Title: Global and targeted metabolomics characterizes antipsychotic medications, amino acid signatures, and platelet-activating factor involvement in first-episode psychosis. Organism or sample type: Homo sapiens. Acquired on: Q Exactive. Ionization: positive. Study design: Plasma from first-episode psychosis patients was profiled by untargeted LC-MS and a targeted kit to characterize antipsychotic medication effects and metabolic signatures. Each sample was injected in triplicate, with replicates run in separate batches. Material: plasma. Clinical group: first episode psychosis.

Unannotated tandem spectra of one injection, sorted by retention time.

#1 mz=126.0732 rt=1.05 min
56.9651 100, 71.9519 12, 84.9597 90, 102.9702 25, 120.9807 10

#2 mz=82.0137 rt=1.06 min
56.9651 100, 58.9980 20, 71.0291 35, 77.0085 14, 80.0345 9

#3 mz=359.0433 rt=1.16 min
62.9819 17, 96.9218 17, 112.8956 2, 114.8933 2, 132.0031 8
134.0182 1, 138.0525 1, 146.0193 2, 160.0347 2, 199.9910 8
204.0252 8, 232.8969 5, 255.0323 3, 257.0492 3, 269.0485 22
287.0591 1, 301.0380 5, 359.0435 100

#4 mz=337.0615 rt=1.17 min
62.9819 8, 80.9478 14, 82.9449 9, 98.9186 1, 103.9847 1
132.0031 15, 138.0527 2, 146.0191 6, 164.0295 2, 175.0452 4
178.0084 3, 203.0375 1, 203.0763 4, 204.0253 8, 217.0562 1
218.9185 2, 279.0553 6, 337.0616 100

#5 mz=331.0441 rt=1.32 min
56.9651 100, 71.9519 3, 225.0539 2, 243.0652 7, 287.0545 13
305.0655 6

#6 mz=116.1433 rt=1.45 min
53.0025 4, 56.9650 8, 57.0701 4, 70.0652 100, 71.0686 6
74.9309 6, 116.1434 14

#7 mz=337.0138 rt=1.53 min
63.9425 56, 64.9424 4, 80.9449 37, 98.9556 9, 108.1483 4
116.9661 100, 117.9656 7, 141.9977 18, 195.0245 6, 197.0767 17
215.0870 11, 267.0454 19, 287.3170 4, 311.0363 33, 312.0355 6
313.3663 5, 315.8520 4, 337.0182 8

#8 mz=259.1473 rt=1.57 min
52.0119 6, 56.9651 100, 60.9580 8, 70.0712 6, 73.0320 7
95.0486 8, 97.0074 29, 104.1071 14, 140.8775 6, 174.9847 10
194.9455 8, 218.1516 46, 234.9524 8, 238.0718 7, 253.9990 9

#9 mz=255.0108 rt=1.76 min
56.9651 100, 71.0679 2, 73.9912 5, 74.9755 4, 90.9669 2
95.0492 3, 231.9953 47, 250.0058 40, 251.0087 5

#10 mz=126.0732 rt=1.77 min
56.9651 100, 71.9519 11, 84.9597 67, 93.0367 14, 102.9702 26
120.9807 14

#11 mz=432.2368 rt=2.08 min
56.9651 100, 71.9517 6, 206.0700 4, 224.0810 12, 301.1443 8
311.2610 2, 312.8376 2, 319.1535 41, 320.1564 3, 337.1646 8
432.2397 16

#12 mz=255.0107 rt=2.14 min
50.0155 3, 51.0233 11, 53.0389 2, 55.9346 4, 56.9651 100
73.9915 6, 84.9595 3, 95.0489 4, 213.9834 4, 214.0881 4
219.8490 3, 230.9926 6, 231.9949 47, 232.9940 3, 236.1071 3
250.0053 39

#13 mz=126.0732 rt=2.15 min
56.9651 100, 71.9519 13, 75.0262 3, 84.9597 72, 93.0366 14
102.9702 27, 120.9807 16

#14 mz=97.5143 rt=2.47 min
55.0545 3, 55.9347 69, 56.9425 4, 56.9651 100, 72.9371 67
87.0041 5, 90.9476 30

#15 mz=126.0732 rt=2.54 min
56.9651 100, 71.9519 12, 75.0263 2, 84.9597 76, 93.0366 19
102.9702 28, 120.9809 17, 126.0735 2

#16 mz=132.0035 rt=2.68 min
55.9347 37, 56.9652 5, 69.0700 4, 71.9295 5, 72.9372 61
78.9972 3, 86.0964 100, 87.0995 4, 88.0215 4, 90.9031 5
90.9476 38, 93.0363 4, 97.0075 43, 99.0030 21, 108.9585 5
113.9635 13, 122.0190 29, 125.9612 4

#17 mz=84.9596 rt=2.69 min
53.0024 5, 56.9651 100, 71.9518 15, 84.9596 19

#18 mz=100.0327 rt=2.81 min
53.0026 9, 55.0546 98, 83.0855 100

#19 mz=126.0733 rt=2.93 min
56.9651 100, 71.9519 11, 84.9597 73, 93.0366 18, 102.9702 26
120.9808 14

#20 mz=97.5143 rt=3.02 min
53.9395 6, 55.9347 91, 56.9425 5, 56.9651 100, 72.9371 75
87.0042 17, 90.9476 44, 91.9220 4

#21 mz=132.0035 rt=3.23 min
55.9347 56, 56.9650 12, 57.0579 6, 71.9292 11, 72.9372 93
74.9719 5, 78.9969 5, 86.0963 100, 88.0214 21, 90.9033 10
90.9476 67, 97.0075 91, 99.0032 35, 108.9587 8, 113.9637 6
120.1219 5, 122.0192 70, 125.9613 8

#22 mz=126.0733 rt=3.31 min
56.9651 100, 71.9519 12, 75.0260 2, 79.0210 2, 84.9597 84
93.0367 22, 102.9703 30, 120.9809 18

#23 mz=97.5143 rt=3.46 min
55.9347 61, 56.9425 4, 56.9651 100, 63.8907 2, 69.0334 3
72.9371 60, 87.0040 4, 88.8788 3, 90.9478 24

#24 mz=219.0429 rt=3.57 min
50.0155 20, 51.0234 31, 53.0388 28, 56.0497 60, 56.9651 14
63.9424 4, 83.0603 10, 85.0760 13, 95.0492 55, 96.0521 4
105.0447 5, 140.0580 4, 141.0003 24, 173.0379 100, 174.0410 5
194.9431 6, 201.0323 11, 219.0454 56

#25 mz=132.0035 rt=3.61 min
55.9347 71, 56.9650 11, 71.9294 11, 72.9371 87, 78.9974 5
86.0964 74, 87.0995 7, 88.0217 16, 90.9033 8, 90.9476 65
91.9238 10, 97.0077 100, 99.0033 34, 108.9585 20, 113.9637 20
122.0193 55, 125.9612 5

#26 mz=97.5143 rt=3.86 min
55.9347 45, 56.9424 2, 56.9651 100, 72.9371 35, 87.0043 2
90.9475 25, 91.9238 4

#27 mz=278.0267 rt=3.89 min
56.9650 100, 73.9913 7, 91.9253 7, 96.0474 5, 173.0447 6
231.9951 49, 236.0712 14, 250.0051 65

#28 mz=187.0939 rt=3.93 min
51.0231 4, 55.9347 61, 56.9651 100, 57.0702 45, 72.9373 9
73.9913 9, 88.0216 9, 90.9477 7, 135.0023 5, 178.2171 4
187.0941 93

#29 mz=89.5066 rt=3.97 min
54.9375 2, 55.9347 31, 56.9650 100, 72.9370 25, 81.9813 3

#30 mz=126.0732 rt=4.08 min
56.9651 100, 71.9519 13, 75.0261 4, 79.0209 3, 84.9596 79
93.0366 25, 102.9702 28, 120.9808 18, 126.0733 3

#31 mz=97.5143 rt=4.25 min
53.9392 2, 55.9347 44, 56.9651 100, 72.9371 42, 74.9755 2
87.0044 4, 89.8840 2, 90.9475 17

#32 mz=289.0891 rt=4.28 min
56.4845 2, 72.9230 2, 89.2374 2, 90.9766 10, 91.7184 3
111.5593 3, 184.2565 3, 202.3706 3, 289.0894 100

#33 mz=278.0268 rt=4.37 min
51.0234 4, 56.9651 100, 73.9912 5, 126.9886 4, 149.0855 4
231.9939 33, 236.0715 9, 250.0061 36, 255.0103 8, 273.0248 4

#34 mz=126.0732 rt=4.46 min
56.9651 100, 71.9519 11, 75.0260 4, 79.0211 4, 84.9597 77
93.0367 34, 102.9703 26, 120.9807 15, 126.0733 2

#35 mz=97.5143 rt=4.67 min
55.9347 36, 56.9651 100, 72.9371 28, 87.0041 2, 90.9476 17

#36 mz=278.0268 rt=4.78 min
56.9651 100, 73.9914 10, 77.9337 5, 89.0561 4, 231.9957 42
236.0705 31, 250.0059 52, 255.0106 8

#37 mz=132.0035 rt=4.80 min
55.9347 44, 56.9651 54, 62.9292 6, 71.9294 11, 72.9371 78
75.0807 4, 78.9971 6, 86.0964 49, 88.0215 13, 90.9033 7
90.9476 56, 97.0076 100, 99.0034 42, 107.9502 5, 108.9585 21
113.9634 7, 122.0192 51

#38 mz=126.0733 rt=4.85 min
53.0389 2, 56.9651 100, 71.9519 11, 75.0261 3, 79.0210 3
80.0495 6, 84.9596 79, 93.0366 33, 102.9702 28, 120.9808 16
126.0735 2

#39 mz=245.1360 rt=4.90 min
56.9650 11, 85.0284 65, 109.1474 7, 185.0826 6, 245.1356 100

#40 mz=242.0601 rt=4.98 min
56.9650 7, 57.0702 4, 67.0544 22, 78.9970 8, 91.9230 29
97.0076 100, 173.0387 27, 173.9289 5, 175.0334 7, 191.0490 54

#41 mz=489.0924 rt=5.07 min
62.9820 5, 342.0827 2, 403.3670 2, 421.1052 100, 421.1614 3
422.1080 15, 489.0936 14

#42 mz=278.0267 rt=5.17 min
56.9651 100, 64.0105 2, 68.8860 3, 73.9914 6, 74.9755 3
91.9235 3, 222.7459 3, 231.9947 42, 236.0729 11, 250.0059 34
255.0117 4

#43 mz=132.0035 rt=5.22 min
55.9347 53, 56.9651 31, 62.9292 5, 71.9294 7, 72.9370 58
72.9986 4, 78.9969 5, 86.0964 46, 88.0218 9, 90.9033 7
90.9477 40, 93.0368 5, 97.0076 100, 99.0033 34, 108.9583 8
113.9639 17, 122.0192 50, 125.9606 9

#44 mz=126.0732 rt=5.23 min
56.9651 100, 71.9519 9, 75.0261 5, 79.0210 3, 84.9597 93
93.0366 37, 102.9701 30, 120.9808 15, 126.0733 3

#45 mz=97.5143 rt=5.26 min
55.9347 29, 56.9651 100, 72.9371 22, 87.0041 2, 90.9477 11

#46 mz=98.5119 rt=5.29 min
55.9347 11, 56.9651 100, 67.0228 5, 72.9372 26, 84.9256 6
95.9200 6

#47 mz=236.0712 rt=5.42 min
56.9651 100, 63.9231 5, 73.9915 10, 80.9459 5, 231.9953 32
236.0710 23

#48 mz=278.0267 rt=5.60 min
56.9651 100, 57.0706 2, 73.9914 4, 213.9868 3, 223.2148 3
231.9945 31, 236.0717 18, 250.0058 44, 255.0108 6

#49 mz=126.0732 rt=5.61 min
56.9650 100, 71.9519 12, 75.0260 7, 79.0210 5, 84.9596 83
93.0366 55, 94.0358 2, 102.9702 30, 120.9807 13, 126.0731 3

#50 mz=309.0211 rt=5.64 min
56.9651 100, 95.9981 6, 96.9277 6, 110.0792 6, 181.0171 13
184.0042 11, 199.0280 85, 202.0145 8, 262.9900 37, 280.9998 47
286.0060 7, 304.0152 8

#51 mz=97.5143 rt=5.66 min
55.9347 21, 56.9650 100, 72.9371 20, 90.9477 12

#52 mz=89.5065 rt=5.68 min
55.9347 27, 56.9651 100, 59.9875 3, 72.9369 24

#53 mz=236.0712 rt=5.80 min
55.9346 7, 56.9650 100, 72.0450 7, 73.9913 10, 74.9755 7
74.9895 5, 123.1267 7, 231.9950 32, 236.0715 14

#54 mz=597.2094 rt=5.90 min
52.0238 2, 61.9741 2, 62.9818 17, 65.9445 2, 77.9689 2
91.9215 5, 103.9844 4, 118.9715 23, 140.9421 2, 147.0023 3
162.9972 4, 597.2114 100

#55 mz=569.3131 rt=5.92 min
56.9651 15, 58.9708 1, 61.9838 1, 70.0651 2, 153.9636 2
205.7981 2, 253.8839 2, 269.9034 2, 289.2339 2, 293.2027 2
330.6621 2, 401.9188 2, 569.3126 100

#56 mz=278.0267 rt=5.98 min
56.9651 100, 73.9911 6, 76.8883 2, 107.9806 3, 155.8233 2
166.0176 3, 231.9952 41, 236.0713 23, 237.0746 3, 250.0056 53
255.0119 10, 268.0154 3, 273.0223 6

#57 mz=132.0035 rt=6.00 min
53.0026 10, 55.9348 41, 56.9651 75, 62.9291 8, 71.9294 7
72.9371 68, 86.0966 46, 88.0217 8, 89.0021 6, 90.9028 8
90.9475 42, 97.0077 100, 97.0433 6, 99.0032 51, 108.9586 11
113.9637 9, 122.0191 83, 125.9605 8

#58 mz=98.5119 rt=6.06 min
55.9282 7, 55.9347 31, 56.9650 100, 57.9351 7, 72.9371 33
90.9476 11, 91.9227 8

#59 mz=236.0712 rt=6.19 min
56.9650 100, 62.9386 6, 73.9912 14, 91.9250 24, 127.8518 7
198.1932 6, 231.9953 45, 236.0711 14

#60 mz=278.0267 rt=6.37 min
56.9651 100, 73.9913 4, 166.0180 3, 181.9624 2, 231.9948 44
236.0715 19, 237.0762 3, 250.0059 48, 255.0114 13

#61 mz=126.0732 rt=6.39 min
56.9651 100, 71.9519 11, 75.0261 13, 79.0210 9, 84.9596 88
93.0366 80, 95.0159 5, 102.9702 26, 120.9807 12, 126.0735 7

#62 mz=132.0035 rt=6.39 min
53.0027 6, 55.9347 33, 56.9651 61, 57.9352 6, 59.9306 5
62.9291 9, 71.9292 5, 72.9371 46, 86.0965 39, 88.0214 11
90.9476 48, 93.0365 9, 97.0076 100, 99.0032 39, 107.9503 6
108.9582 7, 113.9636 7, 122.0192 67

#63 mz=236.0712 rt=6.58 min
56.9651 100, 73.9913 8, 91.9382 4, 110.0277 5, 231.9945 25
236.0709 5

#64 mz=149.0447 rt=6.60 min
50.0156 12, 53.0025 14, 56.9649 12, 62.9899 16, 65.0387 68
67.9351 14, 73.0468 17, 75.0263 12, 79.0209 71, 81.0003 73
91.0581 97, 93.0364 100, 96.9952 26, 97.0073 84, 116.9661 26
122.0191 14, 142.8275 12, 149.0448 19

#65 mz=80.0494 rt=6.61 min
53.0025 27, 55.0181 3, 56.9650 100, 60.9577 4, 63.9979 5
80.0494 17

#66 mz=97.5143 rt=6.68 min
55.9347 19, 56.9651 100, 72.9371 15, 87.0039 2, 90.9476 10

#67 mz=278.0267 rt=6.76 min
56.9651 100, 73.9913 2, 74.9753 2, 91.9235 3, 149.0233 2
213.9856 3, 231.9950 42, 236.0717 12, 236.8859 3, 237.0729 2
250.0055 48, 251.0078 2, 255.0104 9, 273.0224 3

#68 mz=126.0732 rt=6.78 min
56.9651 100, 61.0107 3, 71.9519 14, 75.0261 13, 79.0209 10
84.9596 87, 93.0366 82, 94.0361 4, 95.0163 3, 102.9702 28
120.9808 13, 126.0733 8

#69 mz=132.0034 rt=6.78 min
55.9347 36, 56.9651 69, 57.9350 9, 58.0735 6, 71.9294 8
72.9370 48, 78.9967 9, 86.0963 40, 88.0214 10, 90.9035 5
90.9475 42, 93.0367 11, 97.0076 100, 99.0031 51, 113.9642 6
117.0571 7, 122.0192 70, 125.9613 5

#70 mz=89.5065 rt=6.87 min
55.9347 41, 56.9651 100, 72.9372 30, 83.3843 3, 86.2935 3

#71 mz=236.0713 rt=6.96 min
56.9651 100, 64.0581 5, 68.0597 6, 73.9917 8, 83.0810 6
90.1026 6, 102.9993 6, 231.9949 44, 236.0706 19

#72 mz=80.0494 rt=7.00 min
50.0442 3, 53.0026 26, 56.9651 100, 57.9430 3, 63.9983 5
80.0495 18

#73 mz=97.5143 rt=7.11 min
55.9347 17, 56.9651 100, 72.9371 12, 90.9478 6

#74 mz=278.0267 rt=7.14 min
56.9651 100, 73.9913 8, 80.9482 3, 137.8267 2, 213.9845 2
231.9953 48, 236.0715 15, 241.0490 2, 250.0056 46, 251.0090 4
255.0110 9, 273.0212 3
